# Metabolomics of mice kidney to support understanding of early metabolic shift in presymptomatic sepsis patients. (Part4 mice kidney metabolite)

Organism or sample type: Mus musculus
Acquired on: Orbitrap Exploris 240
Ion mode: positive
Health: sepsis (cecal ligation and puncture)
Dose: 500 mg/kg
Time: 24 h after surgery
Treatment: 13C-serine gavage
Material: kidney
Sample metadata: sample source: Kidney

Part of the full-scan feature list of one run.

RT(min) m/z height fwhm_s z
7.16 649.098 1.1e6 3 -
7.16 675.567 1.0e6 4 -
7.16 764.856 9.7e5 3 -
7.16 648.848 9.2e5 5 2
7.16 169.122 7.9e5 5 -
7.16 675.667 7.2e5 3 -
7.16 537.302 6.9e5 3 -
7.16 794.450 5.8e5 5 2
7.16 865.128 5.8e5 3 3
7.16 765.076 5.7e5 3 -
7.16 921.873 5.2e5 3 -
7.16 844.082 5.1e5 3 -
7.16 688.572 5.1e5 3 -
7.16 917.446 5.0e5 3 -
7.17 823.089 3.5e6 3 -
7.17 705.792 2.8e6 3 -
7.17 705.649 2.5e6 3 -
7.17 822.922 2.5e6 3 3
7.17 705.506 1.9e6 3 -
7.17 374.229 1.9e6 3 -
7.17 705.936 1.9e6 3 -
7.17 396.211 1.4e6 3 -
7.17 151.112 1.2e6 5 -
7.17 688.371 1.2e6 3 -
7.17 107.085 1.2e6 5 -
7.17 706.079 1.1e6 3 -
7.17 674.846 1.0e6 3 -
7.17 750.295 1.0e6 3 -
7.17 705.364 9.5e5 3 -
7.17 455.739 8.9e5 3 -
7.17 688.471 7.9e5 3 -
7.17 750.407 7.9e5 3 3
7.17 223.130 6.2e5 4 -
7.17 675.468 6.1e5 3 -
7.17 168.138 5.9e5 4 -
7.17 688.271 5.0e5 3 -
7.17 380.253 4.6e5 7 -
7.17 877.487 4.5e5 3 -
7.18 973.498 3.6e6 3 -
7.18 378.239 3.4e6 3 -
7.18 811.584 3.4e6 3 -
7.18 973.699 3.2e6 3 -
7.18 973.097 3.1e6 3 1
7.18 695.788 2.9e6 3 -
7.18 695.357 2.6e6 3 -
7.18 823.423 2.4e6 4 -
7.18 810.916 1.7e6 3 1
7.18 973.899 1.6e6 3 -
7.18 972.896 1.5e6 3 -
7.18 695.931 1.5e6 3 -
7.18 358.270 1.4e6 7 -
7.18 822.754 9.9e5 3 -
7.18 695.214 9.6e5 3 -
7.18 209.078 8.5e5 3 -
7.18 658.976 8.0e5 3 -
7.18 696.074 6.6e5 3 -
7.18 866.479 6.4e5 4 -
7.18 706.224 5.9e5 9 -
7.18 834.441 5.9e5 3 2
7.18 830.457 5.7e5 3 -
7.18 804.575 5.3e5 3 3
7.18 764.634 5.2e5 3 3
7.18 69.045 5.1e5 109 -
7.18 750.184 5.0e5 3 3
7.18 860.208 4.7e5 4 -
7.19 580.802 2.2e6 3 -
7.19 366.237 1.5e6 3 -
7.19 137.096 1.4e6 3 -
7.19 560.320 1.4e6 3 3
7.19 794.854 1.1e6 3 -
7.19 701.403 8.3e5 3 -
7.19 173.117 8.1e5 3 -
7.19 805.685 7.1e5 3 2
7.19 187.133 6.9e5 3 -
7.19 842.721 6.1e5 3 2
7.19 853.709 5.4e5 3 -
7.19 680.384 4.9e5 3 -
7.19 655.861 4.3e5 3 -
7.20 677.366 3.3e6 3 1
7.20 672.985 3.1e6 3 -
7.20 726.945 2.9e6 3 -
7.20 847.434 2.6e6 3 3
7.20 847.934 2.5e6 3 -
7.20 560.487 2.1e6 3 3
7.20 699.348 1.6e6 3 1
7.20 636.078 1.4e6 3 -
7.20 635.952 1.1e6 3 -
7.20 845.724 9.9e5 4 2
7.20 848.268 9.2e5 3 -
7.20 845.979 9.0e5 3 -
7.20 415.292 8.3e5 5 -
7.20 635.827 7.5e5 3 -
7.20 730.083 7.4e5 3 -
7.20 734.362 5.0e5 3 -
7.20 849.458 4.4e5 3 -
7.22 251.185 3.5e6 4 1
7.22 858.237 2.8e6 3 1
7.22 756.630 2.7e6 5 -
7.22 726.516 2.4e6 3 -
7.22 686.591 2.1e6 3 -
7.22 686.791 1.8e6 4 -
7.22 727.089 1.7e6 3 -
7.22 782.423 1.6e6 3 3
7.22 686.392 1.4e6 3 1
7.22 686.992 1.3e6 3 -
7.22 945.284 1.2e6 3 2
7.22 857.737 1.2e6 3 -
7.22 726.372 1.1e6 3 -
7.22 756.229 1.1e6 3 1
7.22 858.739 1.0e6 4 -
7.22 687.193 9.9e5 3 -
7.22 572.494 8.4e5 3 -
7.22 619.343 7.5e5 3 -
7.22 847.267 7.2e5 3 -
7.22 698.746 6.2e5 3 -
7.22 417.271 5.9e5 3 -
7.22 945.029 5.1e5 3 -
7.22 956.093 4.5e5 4 -
7.23 218.211 3.5e6 3 -
7.23 756.429 2.7e6 3 -
7.23 857.986 2.3e6 4 2
7.23 756.830 2.1e6 3 -
7.23 640.352 2.0e6 3 3
7.23 630.693 1.4e6 3 -
7.23 630.525 1.4e6 3 3
7.23 759.702 1.3e6 2 2
7.23 945.535 1.2e6 3 -
7.23 759.952 1.2e6 3 -
7.23 757.031 1.1e6 3 -
7.23 562.571 1.0e6 3 -
7.23 768.753 9.9e5 3 -
7.23 713.803 8.8e5 2 -
7.23 441.210 8.4e5 3 -
7.23 562.321 8.0e5 3 2
7.23 873.455 7.8e5 2 -
7.23 897.995 7.2e5 3 2
7.23 721.394 4.9e5 3 -
7.23 763.400 4.6e5 5 3
7.24 330.239 6.9e5 4 -
7.24 813.586 6.8e5 3 -
7.25 327.170 2.3e6 3 -
7.25 155.047 1.5e6 3 -
7.25 832.155 1.1e6 3 3
7.25 103.039 8.7e5 3 -
7.25 177.112 8.3e5 3 -
7.25 199.094 7.5e5 3 -
7.25 649.236 6.8e5 2 -
7.25 741.554 5.2e5 3 -
7.25 649.111 4.9e5 3 -
7.25 741.840 4.9e5 5 -
7.26 891.499 1.4e6 3 1
7.26 392.255 1.2e6 4 1
7.26 621.846 1.2e6 3 -
7.26 366.182 7.8e5 3 -
7.26 356.254 6.8e5 3 -
7.26 913.482 4.6e5 5 -
7.26 741.697 4.3e5 3 -
7.27 161.096 2.2e6 3 -
7.27 732.422 2.1e6 3 3
7.27 635.411 1.8e6 3 1
7.27 861.491 1.6e6 3 2
7.27 689.595 1.2e6 4 -
7.27 689.394 1.1e6 4 -
7.27 203.110 9.3e5 3 -
7.27 861.239 8.1e5 3 2
7.27 689.795 7.2e5 3 -
7.27 179.107 7.0e5 4 -
7.27 562.990 6.5e5 3 -
7.27 689.194 6.5e5 3 -
7.27 664.031 6.4e5 3 -
7.27 876.258 6.1e5 2 -
7.27 849.938 5.2e5 3 -
7.27 863.214 4.7e5 5 -
7.27 689.997 4.7e5 3 -
7.28 843.731 3.0e6 3 2
7.28 843.982 2.7e6 4 -
7.28 171.102 2.3e6 3 -
7.28 675.186 2.1e6 3 -
7.28 675.387 1.8e6 3 -
7.28 189.112 1.8e6 3 -
7.28 843.482 1.4e6 4 1
7.28 151.112 1.4e6 4 -
7.28 675.587 1.3e6 5 -
7.28 143.107 1.2e6 3 -
7.28 805.931 1.2e6 3 2
7.28 185.117 1.1e6 3 -
7.28 674.986 1.1e6 3 -
7.28 203.128 1.1e6 3 -
7.28 133.101 1.0e6 3 -
7.28 157.122 8.4e5 3 -
7.28 88.021 7.7e5 3 -
7.28 181.071 7.3e5 3 -
7.28 93.070 7.1e5 3 -
7.28 675.788 6.8e5 3 -
7.28 163.060 6.7e5 4 -
7.28 125.096 5.1e5 5 -
7.28 217.143 4.9e5 3 -
7.29 842.052 3.6e6 3 -
7.29 841.851 2.6e6 3 1
7.29 231.207 1.8e6 3 -
